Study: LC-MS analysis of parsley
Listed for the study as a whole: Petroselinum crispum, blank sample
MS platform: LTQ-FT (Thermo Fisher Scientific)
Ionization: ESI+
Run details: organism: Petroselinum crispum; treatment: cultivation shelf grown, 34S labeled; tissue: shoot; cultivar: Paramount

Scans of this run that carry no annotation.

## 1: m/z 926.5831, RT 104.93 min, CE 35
|MZ|height|
|---|---|
|908.7211|16|
|907.6653|100|
|895.7201|8|
|889.5923|6|
|882.9020|7|
|881.6802|7|
|880.0169|13|
|877.6198|7|
|868.9300|20|
|868.0390|30|
|867.2902|14|
|865.8789|11|
|851.6428|7|
|849.8870|19|
|791.6030|25|
|771.3023|11|
|769.8093|6|
|745.5139|7|
|731.1591|6|
|665.0045|6|
|647.6956|9|
|646.6813|9|
|608.3235|6|
|606.6717|9|
|587.0471|7|
|544.6028|12|
|492.3708|7|
|427.3652|12|

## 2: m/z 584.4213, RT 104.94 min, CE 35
|MZ|height|
|---|---|
|567.3630|14|
|566.4673|48|
|565.5030|67|
|548.6247|12|
|510.3939|9|
|509.5085|11|
|492.4522|100|
|491.5845|42|
|354.2303|43|
|353.2341|10|
|335.3353|17|
|285.2963|10|
|277.2076|14|
|275.2449|10|
|263.2038|13|
|247.1515|10|
|225.1318|12|
|223.1437|15|
|221.1490|15|
|211.1980|12|
|209.1317|13|
|207.2035|12|
|201.0584|10|
|197.0927|13|
|195.0009|15|
|193.1356|9|
|187.0833|10|
|183.1567|13|

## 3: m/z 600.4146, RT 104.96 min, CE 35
|MZ|height|
|---|---|
|582.5021|23|
|581.4902|48|
|563.5215|9|
|520.5263|7|
|508.5104|30|
|507.4095|100|
|493.4219|4|
|489.3587|5|
|441.4083|7|
|415.3057|5|
|391.4037|7|
|378.3276|5|
|377.2337|9|
|373.3348|5|
|365.4315|4|
|364.3519|7|
|352.3830|5|
|281.2929|4|
|236.9254|5|
|233.2044|7|
|223.1659|5|
|221.1097|22|
|209.0703|8|

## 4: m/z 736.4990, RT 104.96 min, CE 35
|MZ|height|
|---|---|
|719.2537|32|
|718.4915|65|
|717.6033|63|
|709.5814|25|
|691.5942|28|
|679.5914|31|
|677.4976|45|
|676.5986|100|
|675.5872|29|
|661.2623|27|
|659.7267|28|
|648.1276|40|
|624.6777|32|
|623.7774|41|
|621.7463|56|
|620.5972|25|
|603.8557|25|
|596.2351|40|
|593.3627|28|
|587.5610|26|
|575.7158|33|
|568.9374|30|
|562.7299|28|
|490.7047|24|
|481.5724|24|
|443.3671|36|
|323.3259|28|
|305.2838|26|

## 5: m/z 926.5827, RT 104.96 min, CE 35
|MZ|height|
|---|---|
|909.5458|11|
|908.7324|32|
|907.8119|100|
|889.8461|19|
|882.0156|11|
|867.8995|48|
|867.0983|47|
|865.9535|13|
|850.4295|16|
|849.8110|14|
|795.6356|17|
|792.6041|13|
|791.6978|25|
|779.4919|14|
|766.1810|12|
|761.6567|13|
|745.7490|9|
|731.7391|9|
|675.9990|9|
|647.5695|11|
|646.2477|10|
|635.7075|10|
|629.4376|12|
|595.5182|12|
|587.4800|14|
|563.3742|9|
|543.3445|11|
|390.9893|9|

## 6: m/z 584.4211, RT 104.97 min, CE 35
|MZ|height|
|---|---|
|566.6197|59|
|565.5035|100|
|548.4550|14|
|535.1786|10|
|492.4387|93|
|491.6511|39|
|474.4019|14|
|445.4702|12|
|395.3132|11|
|354.3091|57|
|337.3293|12|
|321.2914|16|
|303.2827|16|
|297.3121|10|
|291.2495|10|
|289.3098|13|
|275.2047|12|
|261.2388|12|
|253.2687|12|
|251.3183|14|
|225.1917|14|
|221.0486|19|
|211.1611|13|
|207.2577|11|
|198.9532|15|
|187.1499|13|
|183.0488|12|
|171.1274|13|

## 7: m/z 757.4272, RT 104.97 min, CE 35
|MZ|height|
|---|---|
|739.7598|66|
|738.6307|72|
|728.3298|16|
|724.7257|34|
|713.6003|13|
|707.4975|21|
|699.9667|27|
|699.2938|37|
|696.9599|19|
|695.7936|15|
|689.4940|14|
|685.8989|13|
|683.6840|19|
|670.2529|14|
|669.1978|53|
|659.4210|17|
|641.5717|10|
|620.4445|12|
|599.5964|36|
|564.7256|14|
|556.6194|10|
|507.2881|100|
|494.4322|16|
|492.7776|16|
|455.0894|14|
|453.5002|10|
|435.3665|11|
|425.5210|10|

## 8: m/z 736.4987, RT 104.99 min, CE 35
|MZ|height|
|---|---|
|719.4764|30|
|718.5809|100|
|717.5027|63|
|679.5346|25|
|678.8422|18|
|676.6819|19|
|648.0239|14|
|629.8138|20|
|623.5778|18|
|619.8122|20|
|618.1928|14|
|617.4933|12|
|575.7643|15|
|565.6230|12|
|564.5994|20|
|556.4072|17|
|524.4783|20|
|523.2772|84|
|511.4429|22|
|481.2573|12|
|469.5143|12|
|458.2243|12|
|453.4330|35|
|398.1507|13|
|391.4559|16|
|325.1246|30|
|289.3163|16|
|221.2258|19|

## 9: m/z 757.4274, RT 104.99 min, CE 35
|MZ|height|
|---|---|
|739.9131|28|
|739.2844|49|
|738.4733|33|
|729.4965|17|
|721.5290|13|
|711.7996|30|
|699.6056|31|
|697.8174|19|
|681.0142|13|
|674.0074|23|
|669.1255|13|
|656.5890|12|
|641.7605|31|
|637.4691|14|
|612.7864|21|
|603.3232|12|
|600.6865|17|
|599.5709|57|
|589.5552|14|
|585.9919|25|
|555.2089|12|
|547.5025|12|
|535.7654|17|
|510.1714|12|
|507.2711|100|
|463.7971|13|
|385.0609|19|
|247.2992|23|

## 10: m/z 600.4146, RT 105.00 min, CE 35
|MZ|height|
|---|---|
|582.5911|28|
|581.4487|51|
|564.5080|4|
|563.4323|13|
|520.4908|7|
|508.4321|29|
|507.4384|100|
|489.5077|5|
|441.4550|6|
|391.3743|5|
|377.3770|6|
|373.3304|6|
|365.2194|5|
|364.4130|7|
|359.3492|6|
|352.2757|6|
|299.2637|8|
|281.2560|8|
|247.0540|5|
|237.2227|5|
|233.1897|6|
|223.1057|5|
|221.0914|21|
|209.1587|6|
|207.1687|5|
|203.1453|4|
|197.2295|5|

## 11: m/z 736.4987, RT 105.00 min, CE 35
|MZ|height|
|---|---|
|719.6680|100|
|718.8450|19|
|705.6245|24|
|693.7735|18|
|691.5079|20|
|679.4084|20|
|677.5375|27|
|649.8169|29|
|633.5018|15|
|617.6276|10|
|605.5078|23|
|601.2593|18|
|593.0289|12|
|589.4422|20|
|585.8381|11|
|569.6218|11|
|561.5767|9|
|553.5651|33|
|545.5661|10|
|525.6440|15|
|516.7396|14|
|509.3458|10|
|464.4424|12|
|463.3627|9|
|452.8582|12|
|367.1196|10|
|351.1744|11|
|226.9673|15|

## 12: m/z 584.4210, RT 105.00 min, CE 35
|MZ|height|
|---|---|
|567.4349|18|
|566.5312|64|
|565.3575|100|
|548.4747|14|
|547.4576|18|
|492.4183|90|
|446.3344|16|
|445.4188|16|
|428.3266|11|
|426.3574|15|
|385.3033|11|
|354.3287|38|
|353.6840|21|
|335.2272|12|
|321.3407|12|
|297.3347|14|
|289.3197|11|
|259.0438|13|
|253.0531|11|
|249.0684|12|
|247.2104|12|
|239.2347|12|
|237.2591|11|
|235.1199|12|
|232.9985|15|
|209.2267|14|
|196.9310|14|
|181.1579|11|

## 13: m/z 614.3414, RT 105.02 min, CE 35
|MZ|height|
|---|---|
|598.0611|55|
|596.5593|58|
|580.4614|78|
|575.3627|27|
|554.2263|63|
|521.3561|55|
|505.1411|86|
|503.7111|49|
|459.5075|47|
|457.4822|100|
|451.4922|40|
|425.2845|42|
|409.8265|29|
|401.3132|48|
|369.3705|41|
|353.1370|61|
|342.3791|58|
|328.3432|27|
|301.0983|73|
|277.3214|95|
|259.1895|34|
|246.2570|50|
|221.1638|27|
|213.2460|63|

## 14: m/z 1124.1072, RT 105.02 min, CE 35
|MZ|height|
|---|---|
|1066.0178|19|
|1031.8774|100|

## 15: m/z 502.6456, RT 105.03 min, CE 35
|MZ|height|
|---|---|
|467.1719|15|
|461.4820|5|
|444.5185|20|
|414.6637|13|
|372.8136|7|
|358.8214|19|
|350.0163|9|
|298.8762|18|
|281.1885|100|
|239.1787|7|
|197.0450|8|

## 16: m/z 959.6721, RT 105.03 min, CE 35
|MZ|height|
|---|---|
|941.5696|27|
|710.8366|100|
|704.9403|32|
|643.5417|70|
|623.7169|76|

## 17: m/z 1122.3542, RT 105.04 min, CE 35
|MZ|height|
|---|---|
|1102.7177|28|
|990.2035|52|
|969.9874|19|
|896.7832|55|
|890.1606|100|
|884.8013|34|

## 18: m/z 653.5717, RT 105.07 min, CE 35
|MZ|height|
|---|---|
|644.7177|32|
|638.5872|29|
|636.8472|65|
|635.6250|42|
|634.9240|100|
|625.2559|17|
|624.4263|16|
|621.2061|15|
|611.9505|16|
|608.2598|27|
|607.2482|16|
|605.0723|24|
|603.8896|21|
|600.3389|16|
|590.7051|15|
|589.0327|26|
|587.4792|23|
|520.9478|17|
|519.0279|15|
|504.1721|18|
|489.0345|19|
|481.5538|18|
|415.0920|27|
|397.2211|17|
|383.4053|32|
|355.0488|24|
|300.9860|13|
|271.9680|22|

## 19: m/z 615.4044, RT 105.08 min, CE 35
|MZ|height|
|---|---|
|597.6300|48|
|596.8613|34|
|585.4394|8|
|579.1913|22|
|573.9518|7|
|572.7238|11|
|571.2479|10|
|557.4396|13|
|548.5861|8|
|532.5181|6|
|529.3600|9|
|523.4708|91|
|510.9113|17|
|509.3963|10|
|451.0311|100|
|432.9103|51|
|407.1427|8|
|389.1165|19|
|377.3436|20|
|364.9708|19|
|346.9279|35|
|344.9575|10|
|317.1567|9|
|315.2327|7|
|302.9664|9|
|287.2644|8|
|286.2222|10|
|221.0878|14|

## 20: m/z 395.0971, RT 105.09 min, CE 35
|MZ|height|
|---|---|
|377.1742|11|
|291.1138|12|
|146.9764|100|
|119.0420|5|

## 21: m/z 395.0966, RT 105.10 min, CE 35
|MZ|height|
|---|---|
|377.0985|15|
|291.0546|15|
|147.0526|100|
|119.0344|5|

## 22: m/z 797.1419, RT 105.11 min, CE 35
|MZ|height|
|---|---|
|779.2766|10|
|778.5516|9|
|735.2453|5|
|706.5572|4|
|633.1274|100|
|616.9620|5|
|615.0347|6|
|469.2121|50|
|425.0445|6|
|403.0851|18|
|383.1090|7|

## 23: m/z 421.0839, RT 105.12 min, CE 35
|MZ|height|
|---|---|
|403.2065|6|
|380.0637|6|
|340.9775|4|
|323.0118|27|
|311.1231|57|
|299.0990|100|
|239.0760|24|
|182.0940|10|

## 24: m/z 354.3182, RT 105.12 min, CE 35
|MZ|height|
|---|---|
|336.0096|9|
|331.2544|31|
|326.3001|6|
|324.0919|5|
|313.9310|5|
|313.1077|100|
|295.1176|9|
|284.8879|7|
|267.0701|42|
|263.7897|6|

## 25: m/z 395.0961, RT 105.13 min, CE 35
|MZ|height|
|---|---|
|377.0013|17|
|353.9893|7|
|291.1311|13|
|146.9560|100|

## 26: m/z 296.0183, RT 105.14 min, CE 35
|MZ|height|
|---|---|
|278.0134|100|
|276.9895|4|
|259.9478|13|
|219.0099|7|
|203.9612|9|
|199.9036|5|
|183.9612|10|
|173.9474|11|

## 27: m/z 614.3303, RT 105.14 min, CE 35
|MZ|height|
|---|---|
|604.4714|26|
|596.6708|17|
|595.8294|100|
|591.3945|37|
|590.5303|47|
|584.8121|28|
|583.9866|49|
|577.9276|29|
|573.5909|20|
|572.7833|61|
|571.3324|32|
|568.9653|17|
|567.9730|32|
|559.5159|15|
|556.3095|31|
|554.1895|35|
|552.4610|27|
|551.2642|24|
|546.1229|15|
|545.4351|16|
|537.6904|16|
|533.5528|17|
|527.9923|23|
|527.3458|19|
|525.7070|25|
|493.9594|30|
|431.8374|16|
|345.0983|17|

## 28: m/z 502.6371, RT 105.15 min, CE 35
|MZ|height|
|---|---|
|493.4582|33|
|490.8241|13|
|487.1839|44|
|486.1898|14|
|485.3232|100|
|484.2622|89|
|481.8517|24|
|480.2498|10|
|479.5256|22|
|475.1898|35|
|473.8878|23|
|472.7277|13|
|472.1017|31|
|471.1076|11|
|466.2316|14|
|464.7478|12|
|461.8432|37|
|460.7714|47|
|459.2545|25|
|458.2060|14|
|442.9915|22|
|431.4181|17|
|421.8945|14|
|415.1483|11|
|395.1922|25|
|334.0203|56|
|265.1342|14|
|235.9727|17|

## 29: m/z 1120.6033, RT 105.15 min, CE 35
|MZ|height|
|---|---|
|1099.9874|29|
|1097.7273|36|
|1064.7811|6|
|1063.7915|50|
|1062.9731|26|
|1030.0892|23|
|1002.9700|35|
|990.2050|100|
|940.1565|8|
|937.8416|27|
|790.4130|15|
|622.2438|11|
|614.3511|8|
|564.0046|11|
|481.1072|9|
|418.9887|9|

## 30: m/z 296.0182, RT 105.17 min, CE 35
|MZ|height|
|---|---|
|278.0273|100|
|277.1087|5|
|260.0541|12|
|254.8853|5|
|219.0150|6|
|203.9148|7|
|183.8898|11|
|173.9922|10|

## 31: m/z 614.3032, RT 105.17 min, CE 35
|MZ|height|
|---|---|
|605.6175|23|
|604.9022|64|
|602.3193|33|
|600.3054|58|
|596.6994|62|
|595.8133|98|
|594.1455|20|
|593.1164|37|
|592.0511|28|
|591.3218|37|
|584.4631|31|
|583.6731|32|
|575.6963|51|
|574.6176|17|
|573.2184|100|
|572.3396|98|
|559.2764|36|
|546.2593|25|
|545.3423|18|
|532.6707|24|
|531.5251|28|
|529.0966|19|
|528.4203|17|
|525.1692|31|
|523.6774|59|
|522.5974|27|
|507.7673|20|
|494.1950|20|

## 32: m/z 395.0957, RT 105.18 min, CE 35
|MZ|height|
|---|---|
|385.6535|10|
|376.9652|27|
|374.9123|5|
|373.9518|13|
|372.9843|4|
|353.9062|19|
|336.9470|4|
|291.1750|18|
|146.9786|100|
|119.0768|6|

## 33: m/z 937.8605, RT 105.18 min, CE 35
|MZ|height|
|---|---|
|925.6342|11|
|922.0855|19|
|919.7068|58|
|918.9953|36|
|916.3310|9|
|893.5002|17|
|891.9315|16|
|891.2832|39|
|872.3251|46|
|865.5563|34|
|852.0395|32|
|850.0240|19|
|847.9897|7|
|828.7772|58|
|811.4426|52|
|809.8161|9|
|799.3635|62|
|754.5778|24|
|741.9716|16|
|736.6772|12|
|685.8810|15|
|657.4440|8|
|615.1296|9|
|457.3058|8|
|435.3319|11|
|433.3151|25|
|430.9647|21|
|417.1099|100|

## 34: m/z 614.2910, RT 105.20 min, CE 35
|MZ|height|
|---|---|
|611.8270|12|
|605.3393|19|
|603.4346|26|
|600.6544|21|
|598.5587|13|
|597.6074|40|
|596.8961|39|
|595.8713|100|
|593.3367|46|
|591.6152|14|
|589.3506|34|
|588.0051|16|
|586.3577|16|
|584.9919|54|
|583.8579|41|
|582.2540|15|
|578.0638|17|
|573.8870|22|
|572.8543|75|
|571.7375|18|
|570.9342|25|
|570.0673|17|
|557.1267|19|
|555.8038|12|
|553.9805|23|
|511.6231|13|
|468.3795|16|
|369.3206|12|

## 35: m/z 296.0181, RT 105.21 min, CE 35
|MZ|height|
|---|---|
|278.0000|100|
|260.0329|12|
|254.8886|7|
|219.0332|7|
|204.0112|7|
|183.9598|11|
|173.9991|9|

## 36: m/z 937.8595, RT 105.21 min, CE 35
|MZ|height|
|---|---|
|923.7001|13|
|922.3077|9|
|920.4593|16|
|919.4097|31|
|915.3344|8|
|914.7039|14|
|913.3085|16|
|910.1639|42|
|908.2119|31|
|895.5052|30|
|894.6917|12|
|890.4123|29|
|881.4592|7|
|863.6265|7|
|850.1613|6|
|839.6766|15|
|808.7265|22|
|781.5669|23|
|775.4626|5|
|771.6022|9|
|735.7225|14|
|625.5399|5|
|449.3652|6|
|435.4394|7|
|433.1409|19|
|431.0063|35|
|417.1724|100|

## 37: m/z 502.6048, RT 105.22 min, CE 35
|MZ|height|
|---|---|
|493.3602|44|
|489.1685|22|
|487.3662|26|
|486.2452|24|
|485.1264|54|
|484.2849|100|
|482.5660|11|
|481.8404|30|
|478.5589|15|
|475.3097|33|
|473.5500|13|
|471.7823|21|
|470.7360|13|
|466.2951|12|
|464.0209|12|
|461.7557|53|
|460.9744|39|
|457.2314|24|
|456.1170|18|
|444.7838|16|
|443.1267|16|
|440.0204|17|
|430.7780|13|
|427.8056|12|
|381.1342|13|
|376.2331|15|
|334.0651|12|
|237.0485|12|

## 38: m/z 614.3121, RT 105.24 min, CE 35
|MZ|height|
|---|---|
|611.8730|14|
|606.3978|8|
|604.7656|17|
|603.0993|11|
|601.5230|10|
|600.5211|11|
|596.7272|57|
|595.6783|100|
|593.4858|38|
|591.3145|25|
|586.3392|11|
|585.0898|12|
|584.1505|43|
|583.0569|15|
|573.7997|26|
|572.5416|37|
|570.2352|28|
|567.3440|15|
|555.4705|18|
|540.6213|12|
|538.0153|11|
|523.8301|28|
|523.0598|9|
|509.9305|16|
|490.8427|8|
|481.9110|11|
|468.2866|12|
|459.2567|12|

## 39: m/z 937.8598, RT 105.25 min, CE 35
|MZ|height|
|---|---|
|923.1942|31|
|920.7194|46|
|919.6667|26|
|892.3855|55|
|883.1605|10|
|850.2421|50|
|849.6288|6|
|838.9664|36|
|833.5916|13|
|810.6933|31|
|802.4124|9|
|799.7543|9|
|792.5320|17|
|686.5102|86|
|685.5608|56|
|665.6166|10|
|642.2586|10|
|592.6359|10|
|567.2917|26|
|449.4559|8|
|448.7827|21|
|446.8481|15|
|435.4090|22|
|432.4518|22|
|430.8860|10|
|430.1754|5|
|418.2688|23|
|417.1174|100|

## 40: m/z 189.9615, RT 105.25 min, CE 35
|MZ|height|
|---|---|
|171.8625|100|

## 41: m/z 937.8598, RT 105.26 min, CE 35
|MZ|height|
|---|---|
|922.5696|14|
|919.4218|14|
|918.7786|38|
|911.3920|100|
|910.7305|81|
|909.5732|69|
|902.2214|16|
|895.8939|8|
|894.4387|20|
|883.0599|11|
|875.1861|42|
|870.3175|84|
|866.7261|38|
|865.8397|17|
|864.6923|21|
|848.5394|19|
|827.7297|35|
|817.8134|15|
|734.8858|17|
|685.6489|68|
|669.2029|16|
|600.1791|32|
|507.3085|19|
|449.2279|21|
|433.2419|20|
|431.5256|37|
|417.3588|98|
|414.8095|39|

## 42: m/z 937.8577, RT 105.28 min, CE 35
|MZ|height|
|---|---|
|926.6097|16|
|925.8160|87|
|923.0828|32|
|919.4454|79|
|910.5803|23|
|906.1042|100|
|903.5901|10|
|891.5347|44|
|868.3228|46|
|865.9091|21|
|862.8058|69|
|861.0397|38|
|852.6980|21|
|830.4959|27|
|805.8001|18|
|792.0889|94|
|774.6092|13|
|685.7453|17|
|672.3616|19|
|669.4747|48|
|588.6877|51|
|451.0522|12|
|449.1359|18|
|435.0394|27|
|433.4573|10|
|431.3776|16|
|417.3035|60|
|293.1238|18|

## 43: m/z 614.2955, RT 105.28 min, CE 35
|MZ|height|
|---|---|
|609.3381|19|
|606.4822|8|
|605.6981|35|
|604.9969|15|
|599.0460|14|
|598.0696|34|
|596.5881|40|
|595.6471|100|
|593.7694|53|
|591.1826|9|
|588.5922|15|
|585.3484|25|
|584.2117|24|
|581.1929|8|
|578.3951|15|
|577.7280|11|
|576.7918|26|
|575.4639|10|
|572.8079|36|
|569.8212|17|
|567.8503|17|
|564.2274|11|
|553.5275|16|
|537.8377|8|
|528.1812|9|
|523.9349|14|
|477.8304|17|
|466.0630|12|

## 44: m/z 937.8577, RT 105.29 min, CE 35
|MZ|height|
|---|---|
|923.1246|22|
|919.0500|22|
|900.5345|58|
|894.9051|9|
|892.5430|54|
|876.0868|31|
|869.9995|14|
|862.9391|8|
|843.8053|8|
|833.4899|7|
|823.7786|13|
|822.1199|36|
|770.0192|20|
|765.7856|13|
|749.7682|33|
|699.9515|9|
|685.8317|22|
|646.4754|16|
|484.4487|20|
|449.2098|15|
|435.1324|25|
|433.3233|10|
|432.3737|12|
|431.2152|56|
|429.6572|8|
|418.2831|33|
|417.1028|100|
|331.3096|14|

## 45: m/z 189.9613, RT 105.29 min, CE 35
|MZ|height|
|---|---|
|171.8799|100|

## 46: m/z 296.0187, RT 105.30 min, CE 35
|MZ|height|
|---|---|
|278.9328|4|
|277.9539|100|
|260.1004|10|
|254.9433|7|
|218.9309|6|
|203.9796|7|
|183.9046|8|
|173.9752|9|

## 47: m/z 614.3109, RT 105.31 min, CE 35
|MZ|height|
|---|---|
|605.9551|30|
|605.0345|100|
|602.5665|27|
|600.4290|13|
|599.8238|28|
|598.9973|35|
|596.6053|47|
|595.6127|95|
|594.6978|48|
|593.6970|13|
|591.1246|33|
|590.4860|21|
|588.6230|25|
|585.2023|40|
|583.7404|26|
|573.4600|23|
|572.7592|45|
|570.6121|36|
|567.7257|20|
|566.2189|23|
|553.8598|22|
|541.7661|16|
|540.0375|15|
|523.7509|28|
|521.9384|20|
|513.6052|20|
|471.2920|17|
|399.4817|12|

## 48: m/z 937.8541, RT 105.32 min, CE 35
|MZ|height|
|---|---|
|921.1668|7|
|920.1062|8|
|907.0195|14|
|902.3959|14|
|900.9969|17|
|892.6631|4|
|878.8927|7|
|865.0533|6|
|850.3282|7|
|837.4720|4|
|836.3735|7|
|811.8692|24|
|784.6343|6|
|686.6894|15|
|685.8525|28|
|684.9414|14|
|579.2975|6|
|449.2464|16|
|436.4148|5|
|432.4302|10|
|431.2106|7|
|418.1857|10|
|417.2318|100|
|351.9407|8|
|351.3081|5|

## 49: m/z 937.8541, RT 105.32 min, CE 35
|MZ|height|
|---|---|
|923.3222|100|
|916.3766|64|
|899.1266|32|
|891.2828|8|
|877.5679|17|
|871.0038|53|
|858.4057|11|
|849.5016|26|
|834.5691|11|
|832.6784|13|
|821.7610|38|
|751.1978|18|
|685.9158|8|
|682.3949|62|
|672.7724|14|
|435.3655|7|
|433.4305|9|
|431.0226|66|
|417.0728|88|
|415.0465|5|
|394.1208|6|

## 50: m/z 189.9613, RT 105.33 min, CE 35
|MZ|height|
|---|---|
|171.8955|100|

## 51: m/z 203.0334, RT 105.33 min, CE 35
|MZ|height|
|---|---|
|184.8496|100|
|175.0019|42|
|172.8634|7|
|161.1028|5|
|159.0978|78|
|147.0009|35|
|130.9887|14|
